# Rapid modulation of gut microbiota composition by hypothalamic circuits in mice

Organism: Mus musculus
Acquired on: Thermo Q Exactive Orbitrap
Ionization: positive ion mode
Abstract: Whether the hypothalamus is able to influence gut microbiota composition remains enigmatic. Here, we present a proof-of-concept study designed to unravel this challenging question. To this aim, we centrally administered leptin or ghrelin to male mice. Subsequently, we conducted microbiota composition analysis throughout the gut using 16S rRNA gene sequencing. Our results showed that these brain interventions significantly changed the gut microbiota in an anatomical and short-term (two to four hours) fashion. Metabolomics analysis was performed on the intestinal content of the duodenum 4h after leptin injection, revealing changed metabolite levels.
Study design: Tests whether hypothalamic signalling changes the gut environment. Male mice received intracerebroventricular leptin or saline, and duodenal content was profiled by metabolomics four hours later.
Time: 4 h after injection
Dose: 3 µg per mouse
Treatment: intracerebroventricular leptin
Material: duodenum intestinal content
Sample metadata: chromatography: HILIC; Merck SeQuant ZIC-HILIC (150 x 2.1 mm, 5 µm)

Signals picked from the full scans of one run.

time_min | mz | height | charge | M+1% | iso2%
22.49 | 250.972 | 3.4e4 | - | - | -
22.54 | 182.985 | 1.3e6 | 1 | 5 | -
22.54 | 79.990 | 5.7e5 | - | - | -
22.54 | 635.544 | 5.8e4 | - | - | -
22.54 | 155.974 | 4.2e4 | - | - | -
22.54 | 353.268 | 3.3e4 | - | - | -
22.59 | 195.005 | 3.7e4 | - | - | -
22.59 | 267.962 | 3.6e4 | - | - | -
22.70 | 223.962 | 3.6e4 | - | - | -
22.75 | 72.081 | 4.2e5 | - | - | -
22.81 | 144.982 | 1.4e6 | - | - | -
22.81 | 197.001 | 4.6e5 | - | - | -
22.81 | 151.096 | 1.6e5 | - | - | -
22.81 | 168.123 | 1.6e5 | - | - | -
22.81 | 209.946 | 1.4e5 | - | - | -
22.81 | 610.540 | 1.0e5 | - | - | -
22.81 | 154.990 | 6.8e4 | - | - | -
22.81 | 181.899 | 3.2e4 | - | - | -
22.97 | 175.954 | 7.1e4 | - | - | -
22.97 | 179.118 | 3.4e4 | - | - | -
23.02 | 83.063 | 3.2e5 | - | - | -
23.02 | 90.977 | 1.3e5 | - | - | -
23.07 | 135.003 | 7.3e4 | - | - | -
23.07 | 226.936 | 5.3e4 | - | - | -
23.07 | 293.896 | 3.2e4 | - | - | -
23.13 | 96.044 | 1.5e5 | - | - | -
23.13 | 165.925 | 1.2e5 | - | - | -
23.13 | 142.948 | 7.2e4 | - | - | -
23.13 | 286.692 | 5.2e4 | - | - | -
23.13 | 282.119 | 3.1e4 | - | - | -
23.23 | 83.081 | 8.6e4 | - | - | -
23.23 | 114.100 | 5.3e4 | - | - | -
23.23 | 140.107 | 3.5e4 | - | - | -
23.29 | 277.922 | 6.4e4 | - | - | -
23.29 | 254.653 | 4.4e4 | - | - | -
23.29 | 132.003 | 3.4e4 | - | - | -
23.29 | 172.097 | 3.3e4 | - | - | -
23.39 | 137.046 | 1.7e6 | - | - | -
23.39 | 150.058 | 9.0e5 | - | - | -
23.39 | 104.071 | 7.3e5 | 1 | 5 | -
23.39 | 110.060 | 1.3e5 | - | - | -
23.39 | 114.098 | 7.6e4 | - | - | -
23.39 | 295.226 | 4.2e4 | - | - | -
23.39 | 92.059 | 3.6e4 | - | - | -
23.39 | 147.084 | 3.5e4 | - | - | -
23.39 | 227.925 | 3.3e4 | - | - | -
23.39 | 115.073 | 3.2e4 | - | - | -
23.45 | 142.939 | 3.9e4 | - | - | -
23.50 | 144.982 | 1.1e6 | - | - | -
23.56 | 88.076 | 9.8e5 | - | - | -
23.61 | 95.057 | 3.2e4 | - | - | -
23.77 | 144.982 | 1.1e6 | - | - | -
23.82 | 184.986 | 6.9e5 | 1 | 6 | 39
23.82 | 199.001 | 3.0e5 | - | - | -
23.82 | 139.988 | 2.7e5 | - | - | -
23.82 | 226.012 | 2.3e5 | 1 | 9 | 40
23.82 | 201.976 | 2.0e5 | - | - | -
23.82 | 181.014 | 1.3e5 | - | - | -
23.82 | 243.002 | 8.9e4 | - | - | -
23.82 | 203.971 | 7.8e4 | - | - | -
23.82 | 211.946 | 4.6e4 | - | - | -
23.82 | 217.979 | 4.2e4 | - | - | -
23.82 | 131.534 | 3.6e4 | - | - | -
23.87 | 141.983 | 1.0e5 | - | - | -
23.87 | 114.100 | 4.9e4 | - | - | -
23.87 | 183.010 | 4.8e4 | - | - | -
23.87 | 111.020 | 4.4e4 | - | - | -
23.87 | 244.997 | 4.1e4 | - | - | -
23.87 | 182.022 | 3.7e4 | - | - | -
23.87 | 188.979 | 3.4e4 | - | - | -
23.93 | 200.997 | 1.1e5 | - | - | -
23.98 | 110.060 | 1.2e5 | - | - | -
24.04 | 215.984 | 6.5e4 | - | - | -
24.04 | 159.113 | 3.3e4 | - | - | -
24.09 | 150.058 | 8.9e5 | - | - | -
24.09 | 156.102 | 3.8e4 | - | - | -
24.09 | 219.113 | 3.1e4 | - | - | -
24.20 | 174.957 | 3.4e4 | - | - | -
24.20 | 216.196 | 3.2e4 | - | - | -
24.25 | 130.159 | 9.7e5 | - | - | -
24.25 | 83.058 | 3.4e5 | - | - | -
24.25 | 132.003 | 3.1e4 | - | - | -
24.31 | 79.990 | 5.5e5 | - | - | -
24.31 | 61.040 | 2.2e5 | - | - | -
24.31 | 114.034 | 5.3e4 | - | - | -
24.31 | 118.066 | 3.8e4 | - | - | -
24.47 | 83.080 | 1.3e5 | - | - | -
24.68 | 115.070 | 1.2e6 | - | - | -
24.68 | 150.058 | 1.0e6 | - | - | -
24.68 | 121.084 | 4.1e4 | - | - | -
24.68 | 175.116 | 3.7e4 | - | - | -
24.74 | 129.105 | 3.2e4 | - | - | -
24.79 | 83.040 | 1.3e5 | - | - | -
24.79 | 81.025 | 4.1e4 | - | - | -
24.84 | 225.207 | 9.3e4 | - | - | -
24.84 | 213.123 | 3.3e4 | - | - | -
24.90 | 144.982 | 1.3e6 | - | - | -
24.90 | 150.128 | 3.2e4 | - | - | -
24.95 | 195.993 | 4.5e4 | - | - | -
25.06 | 114.100 | 5.4e4 | - | - | -
25.06 | 90.094 | 3.3e4 | - | - | -
25.11 | 199.917 | 4.2e4 | - | - | -
25.16 | 102.091 | 4.2e5 | - | - | -
25.22 | 144.982 | 1.4e6 | - | - | -
25.22 | 123.055 | 7.8e5 | - | - | -
25.22 | 61.040 | 2.7e5 | - | - | -
25.32 | 137.046 | 1.7e6 | - | - | -
25.38 | 201.991 | 9.3e4 | - | - | -
25.38 | 240.944 | 5.9e4 | - | - | -
25.38 | 231.170 | 3.7e4 | - | - | -
25.43 | 166.072 | 3.6e4 | - | - | -
25.48 | 104.071 | 8.8e5 | - | - | -
25.48 | 114.062 | 1.5e5 | - | - | -
25.48 | 208.133 | 3.1e4 | - | - | -
25.54 | 76.039 | 8.9e5 | 1 | 3 | -
25.54 | 72.081 | 4.2e5 | - | - | -
25.54 | 224.012 | 1.5e5 | - | - | -
25.54 | 81.042 | 1.1e5 | - | - | -
25.54 | 425.337 | 6.2e4 | - | - | -
25.54 | 81.026 | 4.3e4 | - | - | -
25.54 | 348.070 | 3.8e4 | - | - | -
25.54 | 267.962 | 3.6e4 | - | - | -
25.59 | 144.982 | 1.5e6 | - | - | -
25.59 | 141.113 | 4.1e5 | - | - | -
25.59 | 61.040 | 3.0e5 | - | - | -
25.59 | 85.076 | 3.5e4 | - | - | -
25.59 | 274.866 | 3.2e4 | - | - | -
25.75 | 123.055 | 8.4e5 | - | - | -
25.75 | 639.574 | 4.5e4 | - | - | -
25.75 | 506.493 | 4.3e4 | - | - | -
25.75 | 158.154 | 3.7e4 | - | - | -
25.75 | 369.263 | 3.6e4 | - | - | -
25.80 | 114.062 | 1.5e5 | - | - | -
25.80 | 227.925 | 4.3e4 | - | - | -
25.86 | 79.990 | 5.5e5 | - | - | -
25.86 | 60.081 | 3.2e5 | - | - | -
25.86 | 199.975 | 2.7e5 | - | - | -
25.86 | 83.040 | 1.6e5 | - | - | -
25.86 | 250.903 | 6.5e4 | - | - | -
25.86 | 310.310 | 3.6e4 | - | - | -
25.91 | 268.104 | 6.8e5 | - | - | -
25.91 | 94.053 | 4.4e5 | - | - | -
25.91 | 114.063 | 1.3e5 | - | - | -
25.91 | 141.958 | 7.7e4 | - | - | -
25.91 | 114.034 | 5.5e4 | - | - | -
25.96 | 277.922 | 8.8e4 | - | - | -
26.02 | 83.081 | 1.4e5 | - | - | -
26.12 | 130.159 | 8.0e5 | - | - | -
26.12 | 60.081 | 3.3e5 | - | - | -
26.12 | 61.040 | 2.7e5 | - | - | -
26.12 | 100.050 | 5.1e4 | - | - | -
26.12 | 293.896 | 4.7e4 | - | - | -
26.12 | 538.519 | 3.1e4 | - | - | -
26.12 | 373.314 | 3.1e4 | - | - | -
26.18 | 192.944 | 3.6e5 | - | - | -
26.18 | 66.034 | 2.4e5 | - | - | -
26.18 | 95.063 | 4.8e4 | - | - | -
26.28 | 79.990 | 5.3e5 | - | - | -
26.28 | 72.081 | 4.7e5 | - | - | -
26.28 | 134.081 | 3.6e5 | - | - | -
26.28 | 148.097 | 3.1e5 | - | - | -
26.28 | 189.123 | 2.2e5 | - | - | -
26.28 | 203.139 | 1.9e5 | - | - | -
26.28 | 187.108 | 1.6e5 | - | - | -
26.28 | 180.102 | 1.6e5 | - | - | -
26.28 | 215.139 | 1.4e5 | - | - | -
26.28 | 175.108 | 1.4e5 | - | - | -
26.28 | 201.123 | 1.2e5 | - | - | -
26.28 | 229.155 | 1.1e5 | - | - | -
26.28 | 222.149 | 9.6e4 | - | - | -
26.28 | 426.321 | 8.8e4 | - | - | -
26.28 | 210.113 | 8.7e4 | - | - | -
26.28 | 190.107 | 6.2e4 | - | - | -
26.28 | 199.108 | 5.1e4 | - | - | -
26.28 | 228.134 | 5.0e4 | - | - | -
26.28 | 105.074 | 4.8e4 | - | - | -
26.28 | 295.226 | 4.7e4 | - | - | -
26.28 | 175.116 | 4.6e4 | - | - | -
26.28 | 138.043 | 3.8e4 | - | - | -
26.28 | 219.113 | 3.6e4 | - | - | -
26.28 | 216.196 | 3.5e4 | - | - | -
26.28 | 424.306 | 3.2e4 | - | - | -
26.34 | 114.062 | 1.4e5 | - | - | -
26.39 | 107.967 | 1.5e6 | - | - | -
26.39 | 82.048 | 8.1e5 | - | - | -
26.39 | 165.925 | 1.8e5 | - | - | -
26.39 | 114.063 | 1.4e5 | - | - | -
26.39 | 138.995 | 9.4e4 | - | - | -
26.39 | 266.877 | 4.8e4 | - | - | -
26.39 | 257.934 | 3.7e4 | - | - | -
26.39 | 214.253 | 3.5e4 | - | - | -
26.44 | 144.982 | 1.5e6 | - | - | -
26.44 | 114.100 | 3.6e4 | - | - | -
26.50 | 82.053 | 7.2e4 | - | - | -
26.60 | 137.046 | 1.5e6 | - | - | -
26.60 | 104.071 | 1.1e6 | - | - | -
26.60 | 83.065 | 9.0e4 | - | - | -
26.60 | 152.059 | 4.9e4 | - | - | -
26.60 | 213.123 | 3.8e4 | - | - | -
26.66 | 61.040 | 2.9e5 | - | - | -
26.66 | 208.918 | 1.5e5 | - | - | -
26.77 | 218.981 | 3.7e4 | - | - | -
26.87 | 74.096 | 1.1e6 | - | - | -
26.98 | 105.953 | 3.3e4 | - | - | -
27.03 | 96.057 | 6.0e4 | - | - | -
27.03 | 232.989 | 3.5e4 | - | - | -
27.09 | 61.040 | 3.0e5 | - | - | -
27.09 | 181.899 | 7.1e4 | - | - | -
27.09 | 267.962 | 3.8e4 | - | - | -
27.09 | 90.088 | 3.6e4 | - | - | -
27.14 | 81.065 | 4.6e4 | - | - | -
27.31 | 115.070 | 7.4e5 | - | - | -
27.31 | 72.081 | 5.2e5 | - | - | -
27.31 | 189.888 | 5.1e4 | - | - | -
27.31 | 125.939 | 3.9e4 | - | - | -
27.36 | 116.071 | 1.8e6 | - | - | -
27.36 | 144.982 | 1.7e6 | - | - | -
27.36 | 130.086 | 1.4e6 | - | - | -
27.36 | 137.046 | 1.1e6 | - | - | -
27.36 | 84.057 | 6.2e5 | - | - | -
27.36 | 148.993 | 6.2e5 | - | - | -
27.36 | 74.060 | 5.0e5 | 1 | 4 | -
27.36 | 94.053 | 4.7e5 | - | - | -
27.36 | 61.040 | 3.4e5 | - | - | -
27.36 | 66.034 | 2.7e5 | - | - | -
27.36 | 83.080 | 2.2e5 | - | - | -
27.36 | 241.002 | 1.5e5 | - | - | -
27.36 | 269.107 | 8.6e4 | - | - | -
27.36 | 82.053 | 7.7e4 | - | - | -
27.36 | 247.847 | 5.6e4 | - | - | -
27.36 | 167.922 | 5.4e4 | - | - | -
27.36 | 141.048 | 4.6e4 | - | - | -
27.36 | 249.844 | 4.6e4 | - | - | -
27.36 | 307.803 | 3.4e4 | - | - | -
27.36 | 164.967 | 3.3e4 | - | - | -
27.41 | 84.044 | 7.6e4 | - | - | -
27.41 | 134.045 | 3.7e4 | - | - | -
27.52 | 82.048 | 7.6e5 | - | - | -
27.52 | 62.060 | 4.3e5 | - | - | -
27.58 | 83.058 | 5.3e5 | - | - | -
27.63 | 83.081 | 2.4e5 | - | - | -
27.68 | 137.046 | 9.7e5 | - | - | -
27.68 | 74.096 | 9.7e5 | - | - | -
27.68 | 232.912 | 1.1e5 | - | - | -
27.68 | 191.962 | 4.6e4 | - | - | -
27.74 | 116.071 | 1.6e6 | - | - | -
27.74 | 76.039 | 6.3e5 | - | - | -
27.74 | 94.053 | 5.5e5 | - | - | -
27.74 | 214.118 | 3.7e4 | - | - | -
27.74 | 124.039 | 3.4e4 | - | - | -
27.74 | 114.034 | 3.3e4 | - | - | -
27.79 | 758.569 | 1.9e5 | 1 | 47 | -
27.79 | 154.061 | 5.7e4 | - | - | -
27.79 | 213.123 | 3.3e4 | - | - | -
27.90 | 74.060 | 3.8e5 | - | - | -
27.95 | 84.081 | 1.6e6 | - | - | -
28.01 | 76.039 | 5.7e5 | - | - | -
28.01 | 66.034 | 2.4e5 | - | - | -
28.01 | 81.025 | 5.8e4 | - | - | -
28.01 | 283.103 | 5.0e4 | - | - | -
28.06 | 115.070 | 5.6e5 | - | - | -
28.06 | 120.056 | 2.4e5 | - | - | -
28.11 | 82.048 | 8.5e5 | - | - | -
28.11 | 230.915 | 1.7e5 | - | - | -
28.11 | 114.063 | 9.2e4 | - | - | -
28.11 | 84.044 | 8.8e4 | - | - | -
28.16 | 105.042 | 1.8e6 | - | - | -
28.16 | 104.071 | 6.0e5 | - | - | -
28.16 | 83.040 | 2.9e5 | - | - | -
28.16 | 89.043 | 3.4e4 | - | - | -
28.16 | 205.862 | 3.1e4 | - | - | -
28.22 | 74.096 | 9.7e5 | - | - | -
28.22 | 83.081 | 3.0e5 | - | - | -
28.22 | 213.983 | 2.8e5 | - | - | -
28.27 | 116.071 | 1.6e6 | - | - | -
28.27 | 137.046 | 9.5e5 | - | - | -
28.27 | 123.055 | 7.8e5 | - | - | -
28.27 | 72.081 | 7.1e5 | - | - | -
28.27 | 79.029 | 6.0e5 | - | - | -
28.27 | 81.047 | 2.6e5 | - | - | -
28.27 | 81.048 | 1.2e5 | - | - | -
28.27 | 84.044 | 1.0e5 | - | - | -
28.27 | 81.049 | 6.5e4 | - | - | -
28.27 | 81.064 | 6.3e4 | - | - | -
28.27 | 211.952 | 4.7e4 | - | - | -
28.27 | 143.118 | 3.9e4 | - | - | -
28.27 | 114.072 | 3.8e4 | - | - | -
28.27 | 114.099 | 3.8e4 | - | - | -
28.27 | 406.295 | 3.5e4 | - | - | -
28.27 | 201.865 | 3.1e4 | - | - | -
28.32 | 115.070 | 5.8e5 | - | - | -
28.32 | 110.020 | 2.3e5 | - | - | -
28.32 | 114.071 | 9.5e4 | - | - | -
28.32 | 174.953 | 8.6e4 | - | - | -
28.38 | 82.053 | 9.4e4 | - | - | -
28.43 | 82.048 | 8.1e5 | - | - | -
28.43 | 80.033 | 3.2e4 | - | - | -
28.48 | 215.979 | 8.6e4 | - | - | -
28.48 | 208.119 | 3.7e4 | - | - | -
28.54 | 137.046 | 9.2e5 | - | - | -
28.54 | 60.045 | 7.1e5 | - | - | -
28.54 | 94.053 | 5.0e5 | - | - | -
28.54 | 62.060 | 3.2e5 | - | - | -
28.54 | 114.062 | 1.0e5 | - | - | -
28.54 | 114.062 | 7.9e4 | - | - | -
28.54 | 353.268 | 3.4e4 | - | - | -
28.54 | 172.108 | 3.4e4 | - | - | -
28.54 | 164.107 | 3.1e4 | - | - | -
28.59 | 782.567 | 3.4e4 | - | - | -
28.86 | 82.053 | 8.3e4 | - | - | -
28.91 | 83.058 | 8.3e5 | 1 | 5 | -
28.91 | 115.070 | 4.6e5 | - | - | -
28.91 | 83.040 | 3.3e5 | - | - | -
28.91 | 84.044 | 1.0e5 | - | - | -
28.97 | 102.091 | 1.0e6 | 1 | 6 | -
28.97 | 94.053 | 5.4e5 | - | - | -
28.97 | 130.050 | 2.4e5 | - | - | -
28.97 | 83.080 | 2.2e5 | - | - | -
28.97 | 186.930 | 1.5e5 | - | - | -
28.97 | 196.910 | 7.7e4 | - | - | -
29.02 | 74.096 | 9.2e5 | - | - | -
29.02 | 83.063 | 8.3e5 | - | - | -
29.02 | 72.081 | 8.0e5 | - | - | -
29.02 | 60.081 | 3.8e5 | - | - | -
29.02 | 83.040 | 3.2e5 | - | - | -
29.02 | 172.956 | 2.3e5 | - | - | -
29.02 | 184.933 | 2.2e5 | - | - | -
29.02 | 225.959 | 1.4e5 | - | - | -
29.02 | 227.956 | 1.0e5 | - | - | -
29.02 | 82.053 | 9.5e4 | - | - | -
29.02 | 167.056 | 3.8e4 | - | - | -
29.02 | 337.273 | 3.7e4 | - | - | -
29.02 | 372.289 | 3.2e4 | - | - | -
29.02 | 304.263 | 3.1e4 | - | - | -
29.07 | 116.071 | 1.7e6 | - | - | -
29.07 | 84.057 | 1.1e6 | 1 | 7 | -
29.07 | 123.055 | 8.2e5 | - | - | -
29.07 | 60.045 | 8.0e5 | - | - | -
29.07 | 108.068 | 6.5e5 | - | - | -
29.07 | 61.040 | 5.6e5 | - | - | -
29.07 | 786.600 | 6.9e4 | 1 | 50 | -
29.07 | 256.263 | 6.8e4 | - | - | -
29.07 | 355.284 | 6.7e4 | - | - | -
29.07 | 127.050 | 6.0e4 | - | - | -
29.07 | 81.064 | 5.6e4 | - | - | -
29.07 | 220.977 | 5.2e4 | - | - | -
29.07 | 190.107 | 3.5e4 | - | - | -
29.07 | 179.118 | 3.1e4 | - | - | -
29.13 | 83.081 | 4.0e5 | - | - | -
29.13 | 113.034 | 4.2e4 | - | - | -
29.18 | 369.351 | 8.9e4 | 1 | 29 | -
29.18 | 280.263 | 7.0e4 | - | - | -
29.18 | 83.076 | 3.8e4 | - | - | -
29.23 | 60.081 | 3.3e5 | - | - | -
29.23 | 185.092 | 3.7e4 | - | - | -
29.23 | 112.076 | 3.2e4 | - | - | -
29.23 | 127.039 | 3.1e4 | - | - | -
29.29 | 83.043 | 4.2e4 | - | - | -
29.34 | 331.284 | 3.6e4 | - | - | -
29.50 | 74.096 | 8.4e5 | - | - | -
29.50 | 82.048 | 7.6e5 | - | - | -
29.50 | 85.067 | 1.1e5 | - | - | -
29.50 | 758.569 | 9.7e4 | - | - | -
29.50 | 284.294 | 3.5e4 | - | - | -
29.50 | 164.082 | 3.1e4 | - | - | -
29.55 | 83.063 | 5.9e5 | - | - | -
29.55 | 83.040 | 3.2e5 | - | - | -
29.55 | 74.060 | 2.9e5 | - | - | -
29.55 | 83.081 | 2.4e5 | - | - | -
29.77 | 61.040 | 3.3e5 | - | - | -
29.77 | 95.064 | 6.2e4 | - | - | -
29.82 | 116.071 | 1.7e6 | - | - | -
29.82 | 74.096 | 8.6e5 | - | - | -
29.82 | 137.046 | 6.6e5 | - | - | -
29.82 | 130.159 | 6.6e5 | - | - | -
29.82 | 108.068 | 6.0e5 | - | - | -
29.82 | 115.070 | 4.1e5 | - | - | -
29.82 | 60.081 | 3.3e5 | - | - | -
29.82 | 81.026 | 5.1e4 | - | - | -
29.87 | 82.053 | 7.5e4 | - | - | -
29.98 | 81.064 | 5.0e4 | - | - | -
30.20 | 114.063 | 6.4e4 | - | - | -
30.25 | 130.159 | 6.8e5 | - | - | -
30.31 | 114.071 | 5.1e4 | - | - | -
30.31 | 83.049 | 3.8e4 | - | - | -
30.42 | 115.070 | 4.3e5 | - | - | -
30.42 | 82.053 | 8.0e4 | - | - | -
30.47 | 104.071 | 5.0e5 | - | - | -
30.47 | 62.060 | 2.2e5 | - | - | -
30.52 | 146.980 | 9.1e5 | - | - | -
30.52 | 130.159 | 8.0e5 | - | - | -
30.52 | 82.048 | 7.7e5 | - | - | -
30.52 | 79.990 | 4.1e5 | - | - | -
30.52 | 105.110 | 3.2e4 | - | - | -
30.58 | 116.071 | 1.8e6 | - | - | -
30.58 | 72.081 | 8.9e5 | - | - | -
30.58 | 137.046 | 6.5e5 | - | - | -
30.58 | 123.055 | 5.1e5 | - | - | -
30.58 | 94.053 | 4.8e5 | - | - | -
30.58 | 60.081 | 3.5e5 | - | - | -
